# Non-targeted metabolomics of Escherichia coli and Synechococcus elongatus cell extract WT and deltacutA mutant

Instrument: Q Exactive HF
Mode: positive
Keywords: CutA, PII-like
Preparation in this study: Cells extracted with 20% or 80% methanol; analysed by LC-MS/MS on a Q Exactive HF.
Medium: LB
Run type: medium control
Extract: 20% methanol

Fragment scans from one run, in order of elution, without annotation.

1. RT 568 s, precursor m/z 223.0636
56.9654	17
73.0475	5
91.0580	10
100.9907	5
110.8505	5
112.9907	5
118.9721	5
131.0016	36
149.0121	100
167.0226	27
169.1040	4
171.0123	7
172.0291	6
193.9322	5
197.0661	9
209.0115	9
223.0660	10

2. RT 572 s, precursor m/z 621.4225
74.0970	100
147.1858	10
183.1623	47
185.1592	9
216.7617	15
303.3386	3

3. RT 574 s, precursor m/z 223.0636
56.9655	17
73.0472	7
78.0095	4
91.0576	6
100.9913	5
112.9913	7
131.0015	40
149.0121	100
167.0226	25
171.0139	8
172.0295	5
187.0107	4
209.0122	7

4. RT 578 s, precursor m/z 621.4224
74.0969	100
147.1851	11
183.1622	60
185.1595	15

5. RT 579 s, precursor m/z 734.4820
69.9007	5
74.0969	100
76.9655	5
147.1860	13
183.1624	52
185.1595	42
322.8405	5
329.3254	6
431.6562	6
506.5800	6

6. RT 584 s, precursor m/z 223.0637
56.9656	17
73.0476	10
131.0016	48
149.0121	100
167.0232	24
172.0263	5
207.0325	7
209.0114	10
223.0643	15

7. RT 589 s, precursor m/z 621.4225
74.0970	100
147.1853	12
183.1622	48
185.1586	11

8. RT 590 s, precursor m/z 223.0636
56.9655	15
73.0473	7
91.0580	7
95.0760	5
112.9912	8
127.9562	5
131.0017	40
149.0121	100
167.0084	4
167.0225	24
171.0142	7
172.0282	6
197.0671	5
207.0103	4
207.0322	7
209.0123	9
223.0660	11

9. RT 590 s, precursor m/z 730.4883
74.0970	100
147.1856	14
183.1621	85
185.1598	18

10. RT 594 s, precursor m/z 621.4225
74.0970	100
147.1854	9
183.1622	55
185.1586	13

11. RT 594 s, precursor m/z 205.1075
74.0968	3
137.0088	7
153.0033	23
155.0190	22
171.0139	100
194.0297	3
197.0657	16

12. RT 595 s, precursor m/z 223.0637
56.9655	21
73.0475	8
75.0442	5
91.0578	11
100.9911	7
112.9911	6
131.0017	46
149.0121	100
167.0228	25
171.0142	13
172.0284	8
197.0659	9
207.0319	7
223.0664	12

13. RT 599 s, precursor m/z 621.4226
74.0970	100
147.1852	11
183.1623	55
185.1586	16

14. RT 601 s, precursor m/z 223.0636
56.9656	16
73.0472	8
91.0574	6
98.9756	6
100.9911	5
112.9909	8
131.0018	41
149.0122	100
167.0227	30
171.0141	15
172.0282	8
176.8947	5
197.0658	12
223.0671	7

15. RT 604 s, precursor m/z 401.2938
74.0970	100
183.1624	12
216.8676	13
303.3191	4

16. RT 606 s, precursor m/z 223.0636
56.9654	19
73.0473	9
89.0238	5
91.0578	7
93.0546	5
93.0613	5
98.9763	5
100.9913	6
131.0016	45
149.0122	100
167.0228	28
172.0283	10
191.8296	5
207.0327	6
209.0109	7
220.1869	5
223.0652	11

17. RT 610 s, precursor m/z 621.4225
74.0970	100
147.1857	9
183.1622	44
185.1585	10

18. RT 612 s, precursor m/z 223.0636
56.9418	5
56.9655	20
73.0475	13
83.0313	4
91.0580	9
100.9913	6
112.9916	5
131.0016	43
149.0122	100
167.0225	26
172.0278	10
209.0114	8
223.0661	12

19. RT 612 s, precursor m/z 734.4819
65.9417	6
74.0970	100
105.8877	5
138.9524	6
147.1852	13
183.1623	50
185.1591	38
218.1532	28
235.8677	6
303.3282	8
650.9351	7

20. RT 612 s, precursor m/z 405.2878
57.0704	7
74.0970	100
132.8632	5
175.0151	37
183.1614	5
185.1593	6
224.2383	7
231.0775	13

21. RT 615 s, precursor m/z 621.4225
74.0970	100
147.1852	8
183.1620	51
185.1588	12
216.7647	18
303.3135	3

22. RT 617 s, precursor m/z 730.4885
74.0970	100
147.1853	13
149.0803	3
183.1623	97
185.1589	20
251.8250	4
292.2289	6
294.2261	3
303.3402	5

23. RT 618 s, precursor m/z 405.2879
74.0970	100
174.9139	6
175.0151	16
185.1587	8
214.0832	5
231.0775	8
303.3154	12
303.3502	6

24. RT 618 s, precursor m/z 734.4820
74.0970	100
109.1113	6
147.1855	11
166.9528	7
183.1625	45
185.1595	43
224.2511	10
234.2804	6
303.3371	7
516.4230	7
523.0232	6
629.0517	7

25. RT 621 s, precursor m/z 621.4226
74.0970	100
147.1855	7
183.1622	44
185.1595	13

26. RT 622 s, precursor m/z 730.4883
74.0970	100
147.1859	11
183.1623	89
185.1588	16
303.3285	6
414.0081	3

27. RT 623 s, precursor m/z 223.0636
56.9656	27
73.0472	10
83.9775	6
91.0579	10
100.9914	9
102.0246	6
131.0016	50
149.0121	100
167.0225	27
172.0282	13
223.0647	11

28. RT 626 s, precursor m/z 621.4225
74.0970	100
147.1855	9
183.1622	54
185.1591	15

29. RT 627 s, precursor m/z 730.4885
74.0970	100
147.1852	14
183.1622	95
185.1595	18
292.2296	5
303.3116	4

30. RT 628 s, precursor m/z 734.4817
68.9394	6
74.0970	100
147.1857	14
183.1626	54
185.1592	46
291.1061	6
412.3476	7
425.0422	7

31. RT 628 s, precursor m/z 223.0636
56.9656	18
73.0475	5
91.0575	5
112.9913	6
131.0015	45
138.8663	4
149.0120	100
151.8342	4
167.0226	20
172.0279	8
189.2037	4
223.0665	6

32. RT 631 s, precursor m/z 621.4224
74.0969	100
147.1856	13
183.1621	62
185.1593	19

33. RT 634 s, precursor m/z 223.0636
56.9654	21
73.0474	8
84.1023	5
91.0576	7
100.9914	8
131.0018	40
131.9280	5
149.0121	100
167.0222	29
172.0272	7
186.2275	5
207.0322	9
209.0103	12

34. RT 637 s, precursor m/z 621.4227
74.0970	100
147.1852	8
183.1622	53
185.1590	11
223.0793	4

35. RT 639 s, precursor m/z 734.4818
74.0970	100
147.1865	9
149.0795	7
183.1619	54
185.1596	50
194.1399	6
209.0008	6
238.7454	6
303.3168	16
303.3534	7
397.0141	6
522.7373	6

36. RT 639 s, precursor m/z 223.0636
56.9656	21
67.0668	6
73.0473	9
91.0580	9
131.0018	37
149.0121	100
167.0230	20
172.0288	8
207.0325	8
209.0113	9

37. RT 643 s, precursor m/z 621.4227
74.0970	100
147.1861	11
183.1622	55
185.1595	10
223.0843	4

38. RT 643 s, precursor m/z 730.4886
74.0970	100
147.1856	14
183.1623	87
185.1591	17
292.2267	5
303.3349	6

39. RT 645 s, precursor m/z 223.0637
56.9657	20
63.9095	7
73.0476	9
91.0579	7
112.9912	8
131.0016	49
149.0120	100
167.0227	26

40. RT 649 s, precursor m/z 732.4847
74.0970	100
134.8682	3
147.1852	11
183.1623	63
185.1591	33
223.0723	4
294.2226	4
403.2936	3

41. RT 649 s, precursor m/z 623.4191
74.0970	100
147.1859	9
183.1624	36
185.1591	25
261.1936	3
303.3036	5
303.3387	6

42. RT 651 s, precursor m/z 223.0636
56.9655	18
73.0474	12
80.0911	6
91.0577	8
112.9919	7
131.0015	51
149.0120	100
167.0226	28
207.0325	6
223.0656	10

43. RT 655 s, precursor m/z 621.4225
74.0970	100
147.1857	10
183.1622	51
185.1592	15
303.3382	4

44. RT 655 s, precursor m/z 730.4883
74.0970	100
147.1857	15
183.1624	99
185.1598	20
292.2266	5
401.2918	4

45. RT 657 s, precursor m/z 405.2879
74.0970	100
172.8503	6
182.1334	6
185.1600	11

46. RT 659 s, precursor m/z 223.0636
56.9654	29
87.8764	7
112.9915	10
131.0014	50
149.0119	100
167.0222	32
209.0112	11
223.0645	10

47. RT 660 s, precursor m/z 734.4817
74.0970	100
147.1860	13
183.1623	48
185.1590	42
294.2263	5

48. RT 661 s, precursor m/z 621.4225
74.0970	100
147.1855	9
183.1623	50
185.1594	12
303.3408	4

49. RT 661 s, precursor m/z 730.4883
74.0970	100
147.1855	12
183.1623	79
185.1593	14
292.2263	4

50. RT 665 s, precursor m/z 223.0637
56.9655	27
73.0475	7
91.0577	11
112.0780	7
112.9910	8
131.0020	46
149.0121	100
167.0230	32
209.0110	12
223.0643	10

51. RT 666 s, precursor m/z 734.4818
68.0197	6
74.0969	100
147.1860	12
153.8468	6
183.1622	62
185.1596	47
669.0635	7
722.0886	7

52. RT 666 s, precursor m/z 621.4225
74.0970	100
147.1854	7
183.1622	51
185.1593	14
303.3237	4

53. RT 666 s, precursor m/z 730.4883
74.0970	100
147.1853	11
183.1623	91
185.1591	16
292.2268	5
303.3122	4

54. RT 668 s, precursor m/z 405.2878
52.4705	6
68.3279	5
74.0969	100
142.1999	6
185.1595	12
223.5494	10
250.8973	6

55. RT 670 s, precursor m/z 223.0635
56.9656	18
73.0475	11
91.0577	16
131.0016	46
149.0124	100
167.0231	27

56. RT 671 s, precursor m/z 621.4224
74.0970	100
147.1859	11
183.1623	43
185.1593	9
217.7612	11

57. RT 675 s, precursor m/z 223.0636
56.9654	27
73.0473	9
91.0579	10
131.0015	45
149.0122	100
167.0222	18
207.0333	13
209.0117	10
223.0641	19

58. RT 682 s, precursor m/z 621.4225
74.0970	100
147.1861	11
183.1622	54
185.1588	11
217.7691	5
303.3368	3

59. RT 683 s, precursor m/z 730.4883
74.0970	100
147.1863	16
183.1623	89
185.1591	16
292.2269	4
303.3168	5

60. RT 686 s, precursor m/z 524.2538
57.0705	12
74.0970	100
216.0263	4
237.2068	5
303.3165	6

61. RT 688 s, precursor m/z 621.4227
74.0970	100
147.1855	11
183.1622	65
185.1590	15
216.7615	15
303.3094	4
303.3428	3

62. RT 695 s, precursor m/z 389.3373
57.0707	13
74.0970	100
159.8558	4
201.8162	5
303.3347	13

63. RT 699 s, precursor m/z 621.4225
74.0970	100
147.1855	11
183.1623	52
185.1591	12
216.7563	7
216.7828	9
303.3185	4

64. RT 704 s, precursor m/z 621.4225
74.0970	100
147.1856	10
183.1624	57
185.1588	12
303.3262	5

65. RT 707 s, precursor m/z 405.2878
60.9248	6
74.0970	100
144.0307	6
183.1625	8
185.1587	10
218.1428	13
218.1686	14
280.1441	6
303.3241	10
323.3143	6
334.1905	5

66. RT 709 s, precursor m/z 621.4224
74.0970	100
147.1852	10
183.1622	54
185.1596	15
219.9653	4
219.9899	4

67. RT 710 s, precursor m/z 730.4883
74.0969	100
147.1853	14
183.1622	86
185.1588	16
218.0270	11
292.2275	3

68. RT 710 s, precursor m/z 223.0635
56.9654	19
73.0472	23
91.0577	22
93.0544	11
109.1166	9
131.0012	47
149.0119	100
167.0222	21
209.0115	15
223.0649	20

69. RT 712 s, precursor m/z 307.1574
83.0280	6
197.0117	26
198.9908	17
213.0069	37
214.9847	58
218.7787	27
225.0423	16
229.0017	100
230.9810	7
232.9960	17
239.0573	15
241.0381	21
243.2013	6
247.0113	28
255.0531	13
257.0328	20
303.3253	8
307.1575	14

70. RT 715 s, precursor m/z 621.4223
74.0970	100
147.1852	8
183.1621	52
185.1593	14

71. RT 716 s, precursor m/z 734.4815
74.0970	100
128.9924	5
137.1127	7
145.9424	6
146.9756	6
147.1854	10
158.9221	6
183.1621	52
185.1597	51
196.0441	6
285.8764	6

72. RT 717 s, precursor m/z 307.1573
196.9755	8
197.0115	24
198.9911	22
210.9904	10
213.0067	36
214.9854	49
224.2680	9
225.0421	15
229.0014	100
230.9799	7
232.9959	13
239.0589	10
241.0369	11
247.0106	21
255.0543	11
257.0320	19
296.6758	6
307.1580	10

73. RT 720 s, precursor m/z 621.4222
74.0970	100
147.1854	12
183.1621	49
185.1595	12
216.7645	13
303.3356	4

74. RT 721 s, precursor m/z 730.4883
74.0970	100
147.1852	13
183.1622	81
185.1591	14
292.2254	4
294.2238	4
